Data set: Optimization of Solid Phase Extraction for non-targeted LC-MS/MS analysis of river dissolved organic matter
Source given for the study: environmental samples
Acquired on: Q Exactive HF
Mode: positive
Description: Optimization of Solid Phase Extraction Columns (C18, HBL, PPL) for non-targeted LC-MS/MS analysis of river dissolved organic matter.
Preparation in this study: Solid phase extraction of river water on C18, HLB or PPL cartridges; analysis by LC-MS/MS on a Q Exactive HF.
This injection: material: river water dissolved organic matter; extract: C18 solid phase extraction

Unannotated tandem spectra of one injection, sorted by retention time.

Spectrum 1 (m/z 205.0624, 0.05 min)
55.019|64
67.055|1
77.016|1
105.011|2
111.021|8
115.031|1
121.041|2
133.041|3
149.036|5
159.057|6
167.055|1
177.068|1
187.052|55
205.062|100

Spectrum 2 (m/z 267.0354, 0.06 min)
59.032|2
61.011|3
73.047|100
75.026|4
91.058|98
114.073|3
192.983|3
211.027|7
219.860|6
223.027|3
225.043|7
227.023|10
228.977|3
229.001|37
240.946|3
247.012|7
248.989|3
250.969|4
251.003|7
252.983|23
265.020|23
267.034|20

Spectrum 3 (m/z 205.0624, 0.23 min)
55.019|65
67.055|1
77.016|1
105.010|2
111.021|7
115.031|1
121.042|2
133.041|3
149.036|5
159.057|6
167.055|1
177.068|1
187.052|55
205.062|100

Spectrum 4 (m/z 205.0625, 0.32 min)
55.019|67
67.055|1
111.021|7
121.041|1
128.951|1
133.041|3
146.961|1
149.024|2
149.036|5
159.057|6
173.873|1
187.052|57
205.063|100

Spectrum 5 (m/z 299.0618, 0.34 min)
54.015|3
57.009|3
73.047|5
91.058|4
92.019|3
220.168|4
220.189|6
281.052|7
283.030|16
299.062|100

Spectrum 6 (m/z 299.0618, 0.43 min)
220.184|10
267.000|5
281.049|4
283.031|21
285.029|7
299.061|100

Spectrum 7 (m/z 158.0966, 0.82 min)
55.935|8
57.071|2
69.034|2
72.081|7
72.938|2
74.061|2
78.998|11
90.948|3
97.008|20
102.092|1
106.992|28
113.060|6
116.071|2
125.003|68
128.952|6
129.987|2
135.945|2
144.001|1
146.962|6
148.019|3
153.956|4
158.096|100

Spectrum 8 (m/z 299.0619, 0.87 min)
66.054|4
219.863|17
283.030|20
299.062|100

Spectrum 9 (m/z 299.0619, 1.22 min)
182.179|5
281.051|8
283.030|19
285.025|5
295.251|4
299.061|100

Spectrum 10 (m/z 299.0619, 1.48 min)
91.058|6
118.956|5
178.110|5
219.870|14
283.030|16
285.028|7
299.062|100

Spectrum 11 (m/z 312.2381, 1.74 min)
55.160|5
74.097|100
125.823|7
131.712|5
219.617|11
219.641|13
251.838|5
257.336|6
303.332|8

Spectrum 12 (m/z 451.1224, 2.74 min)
50.042|5
219.093|21
226.284|5
331.172|32
393.172|19
451.120|100

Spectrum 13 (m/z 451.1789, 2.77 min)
219.842|9
331.171|11
335.165|4
393.173|45
451.177|100

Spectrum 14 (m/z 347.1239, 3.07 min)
92.050|14
138.055|28
164.071|18
166.050|29
182.081|23
198.091|9
226.086|34
227.080|11
240.102|13
241.097|41
255.112|9
259.107|12
268.097|25
269.092|22
283.106|16
286.107|12
287.102|53
301.118|43
311.101|13
319.129|13
329.113|9
347.122|100

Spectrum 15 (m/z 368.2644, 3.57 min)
57.071|6
74.097|100
103.039|12
303.314|3

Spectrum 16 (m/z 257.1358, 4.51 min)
69.034|5
105.070|5
145.100|5
155.085|7
157.101|9
159.116|6
169.102|11
183.117|11
185.094|5
187.112|7
197.096|8
197.133|13
201.091|6
211.076|6
211.112|14
211.149|12
215.108|9
229.122|11
239.071|4
239.108|9
239.143|7
257.137|100

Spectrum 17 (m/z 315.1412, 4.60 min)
105.070|6
107.086|6
119.086|5
131.086|5
143.085|6
157.101|8
185.133|5
195.117|6
197.096|6
199.112|6
213.091|7
213.127|6
221.156|6
223.113|6
227.106|6
241.121|8
255.138|6
269.118|11
269.153|7
297.115|13
297.149|6
315.141|100

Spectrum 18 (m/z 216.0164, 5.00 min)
54.003|1
165.012|17
166.019|37
216.016|100

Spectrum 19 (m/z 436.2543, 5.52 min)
57.071|11
73.066|6
74.097|100
89.060|6
102.996|5
189.832|5
197.236|5
218.837|11
218.861|25
221.216|5
232.793|6

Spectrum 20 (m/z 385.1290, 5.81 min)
74.097|5
81.070|5
105.070|4
119.085|4
121.065|4
121.101|3
147.117|4
155.068|4
173.096|4
303.327|4
367.153|5
385.126|100

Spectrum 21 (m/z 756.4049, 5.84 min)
59.050|5
73.065|3
79.937|1
87.045|3
89.060|21
108.996|1
117.091|4
123.011|100
133.086|5
141.022|9
167.037|10
177.113|2
181.949|1
211.063|4
255.089|3
303.339|2

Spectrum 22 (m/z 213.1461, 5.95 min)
69.071|3
71.050|3
75.020|3
109.101|3
139.002|10
142.077|4
143.086|6
157.014|4
157.065|3
157.101|7
164.011|3
167.087|4
171.080|5
171.116|6
185.095|7
185.133|4
213.146|100

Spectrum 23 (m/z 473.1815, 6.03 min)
74.097|8
89.060|6
97.910|6
143.086|6
153.883|6
185.131|5
217.103|8
243.120|13
294.992|5
340.146|6
384.907|6
393.221|11
429.152|10
442.174|6
473.180|100

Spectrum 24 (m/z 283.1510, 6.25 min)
57.071|4
81.070|4
95.086|4
131.085|4
133.102|4
143.085|4
150.076|3
157.101|6
177.088|100
183.117|4
195.117|6
207.099|5
209.134|5
213.127|3
223.111|3
225.168|3
227.105|4
237.128|6
265.089|4
265.123|4
268.977|17
283.151|20

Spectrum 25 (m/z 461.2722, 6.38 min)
55.042|4
74.097|7
85.065|3
107.086|3
109.065|4
109.102|5
119.086|5
145.102|4
177.091|3
255.789|3
303.310|4
303.344|6
303.669|3
331.169|3
331.207|16
389.209|37
389.260|100
403.230|4
461.269|58

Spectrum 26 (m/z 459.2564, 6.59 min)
74.097|7
78.936|3
127.830|3
145.102|3
204.996|3
220.012|11
387.235|100
459.258|54

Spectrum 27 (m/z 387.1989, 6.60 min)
81.070|6
105.070|6
109.064|6
119.085|8
121.065|5
123.080|6
133.102|7
173.133|6
185.096|6
219.856|18
329.194|8
387.194|100

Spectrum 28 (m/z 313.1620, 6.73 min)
93.070|3
95.086|3
107.086|3
119.086|2
157.101|3
159.081|2
179.085|2
197.133|2
215.107|4
225.132|2
225.160|100
239.144|2
253.088|2
253.120|4
267.138|4
267.175|6
267.206|4
285.149|5
295.136|4
295.171|4
295.202|78
313.162|37

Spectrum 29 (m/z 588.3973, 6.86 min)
59.050|37
74.097|26
87.045|13
103.040|100
147.065|14
217.842|37
303.322|15
486.117|36
487.167|57
499.129|14
500.135|71
515.151|11

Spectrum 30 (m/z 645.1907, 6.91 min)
74.097|5
146.159|4
221.032|11
303.330|6
311.374|5
315.754|5
486.162|8
511.570|5
512.141|59
515.220|5
532.629|6
645.188|100

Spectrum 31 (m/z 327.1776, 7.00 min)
95.086|6
98.933|5
98.985|8
107.086|5
109.102|5
128.978|4
131.086|7
135.079|5
138.087|6
145.101|6
146.866|5
195.118|5
197.096|6
209.134|5
225.091|12
227.107|5
239.143|5
267.103|5
267.136|6
281.152|6
303.331|13
327.179|100

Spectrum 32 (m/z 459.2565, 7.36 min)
51.028|7
73.101|7
95.086|5
121.101|6
135.081|8
289.696|8
401.251|14
441.247|13
459.256|100

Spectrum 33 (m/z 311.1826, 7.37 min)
69.071|8
81.070|6
95.086|7
121.101|6
187.112|5
237.126|5
264.831|5
265.159|6
293.117|10
293.155|13
311.184|100

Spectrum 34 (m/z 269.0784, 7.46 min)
69.071|9
81.071|6
88.984|5
93.070|5
169.102|9
171.117|10
183.116|7
197.133|15
213.091|7
218.273|21
223.148|14
269.081|100

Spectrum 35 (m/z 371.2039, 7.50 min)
74.097|2
81.071|3
91.058|4
93.070|3
107.085|4
109.101|3
148.966|2
151.077|3
176.013|2
234.752|2
285.012|3
303.328|5
329.193|9
353.189|2
371.202|100

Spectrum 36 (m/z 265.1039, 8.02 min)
66.967|3
72.045|36
91.055|4
92.955|3
93.070|3
95.086|4
100.076|100
109.101|4
117.011|3
124.836|3
163.113|4
219.203|11

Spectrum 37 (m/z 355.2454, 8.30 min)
91.057|25
95.085|26
109.102|28
121.101|20
133.099|17
159.116|21
172.881|18
199.146|20
245.817|17
355.247|100

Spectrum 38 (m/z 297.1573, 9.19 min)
81.071|6
107.086|6
119.086|6
223.155|11
251.181|8
256.846|6
297.156|100

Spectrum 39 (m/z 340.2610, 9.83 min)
57.070|12
74.097|100
98.985|46
155.046|4
220.102|10

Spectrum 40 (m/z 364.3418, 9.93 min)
57.070|11
74.097|100
303.321|5

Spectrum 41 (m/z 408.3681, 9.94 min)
57.070|11
61.089|4
70.052|4
73.005|4
74.097|100
303.321|6
315.142|4

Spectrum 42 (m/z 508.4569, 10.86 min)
57.071|11
71.086|1
74.097|100
89.060|3
98.979|2
100.909|1
156.905|1
217.140|12
303.325|3
321.719|1
490.784|1

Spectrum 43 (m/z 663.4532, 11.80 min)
57.071|24
251.049|7
303.330|10
327.079|44
383.142|57
439.203|65
474.314|5
480.786|5
495.266|100
551.330|39
607.382|8
652.196|6

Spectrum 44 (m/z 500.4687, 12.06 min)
57.070|14
74.097|100
118.870|6
303.313|8
303.347|7
377.273|6
407.157|7

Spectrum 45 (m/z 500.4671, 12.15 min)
57.070|11
74.097|100
90.977|5
161.836|5
216.114|5
277.856|5
303.339|8

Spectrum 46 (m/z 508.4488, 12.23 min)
57.071|18
71.086|19
74.097|57
79.945|3
98.985|100
129.988|8
233.235|3
237.986|3
276.285|3
319.151|3
344.881|3
372.164|4

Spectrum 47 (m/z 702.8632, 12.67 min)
90.977|67
158.964|68
226.951|100
269.757|5
303.330|10
475.250|6
534.021|5

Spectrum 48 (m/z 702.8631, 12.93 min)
90.977|64
97.892|3
158.964|58
226.927|6
226.952|100
226.977|6
266.126|3
303.316|7
303.349|5
331.721|4

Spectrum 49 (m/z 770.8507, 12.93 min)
90.977|60
115.039|4
158.964|58
167.826|5
185.084|5
211.895|5
226.951|100
294.731|5
294.936|6
362.926|8

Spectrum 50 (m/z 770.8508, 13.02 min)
61.906|5
81.921|4
90.977|68
158.964|70
226.952|100
303.310|7
303.347|9
362.924|15

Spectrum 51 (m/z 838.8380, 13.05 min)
60.897|4
90.977|45
158.964|52
164.129|4
226.951|100
269.862|6
303.317|10
303.350|6
312.991|5
328.730|6
362.924|16
430.912|7
625.104|5

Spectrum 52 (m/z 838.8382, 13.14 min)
90.977|53
158.964|50
171.892|4
208.054|5
226.951|100
294.940|9
303.329|16
362.925|15
430.914|5
623.527|5
785.022|5

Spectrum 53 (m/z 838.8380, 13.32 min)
90.977|45
158.964|54
223.807|6
226.951|100
303.314|11
303.348|7
362.926|21
484.729|5

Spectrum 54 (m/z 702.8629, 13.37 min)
55.070|2
56.024|3
90.977|78
158.964|63
224.208|3
226.951|100
362.925|4
491.590|3

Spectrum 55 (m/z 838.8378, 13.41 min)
90.977|46
158.964|40
226.951|100
294.937|5
362.925|18
473.786|5
566.817|5

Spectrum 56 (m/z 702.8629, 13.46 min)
90.977|72
158.964|59
226.951|100
300.088|3
303.327|7
358.745|3
362.925|6
441.265|3
572.360|3

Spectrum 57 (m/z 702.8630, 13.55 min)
55.064|2
90.977|62
158.964|57
226.927|5
226.951|100
303.332|8
362.926|6

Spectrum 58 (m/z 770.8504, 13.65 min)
90.977|53
158.964|51
225.053|6
226.951|100
294.940|5
362.926|10
386.774|4
567.046|4
607.508|4

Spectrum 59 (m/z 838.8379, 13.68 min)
90.977|46
100.130|5
117.839|6
158.964|56
217.261|21
226.951|100
240.737|6
266.718|6
303.326|9
362.926|16
430.914|10
509.076|6
532.621|6
640.020|5

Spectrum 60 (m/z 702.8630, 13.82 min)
56.035|3
90.977|64
104.090|4
158.964|55
208.811|3
217.068|3
226.951|100
303.341|6
362.925|4

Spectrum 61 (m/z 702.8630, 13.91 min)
74.097|3
90.977|63
127.829|3
158.964|54
219.231|3
226.951|100
303.338|7
362.924|6
677.001|3

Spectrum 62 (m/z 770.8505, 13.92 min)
90.977|72
158.964|72
226.951|100
303.309|6
303.346|7
362.926|12
554.855|4

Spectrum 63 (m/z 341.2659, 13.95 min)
85.914|3
90.977|100
204.957|11
296.322|3
341.264|21
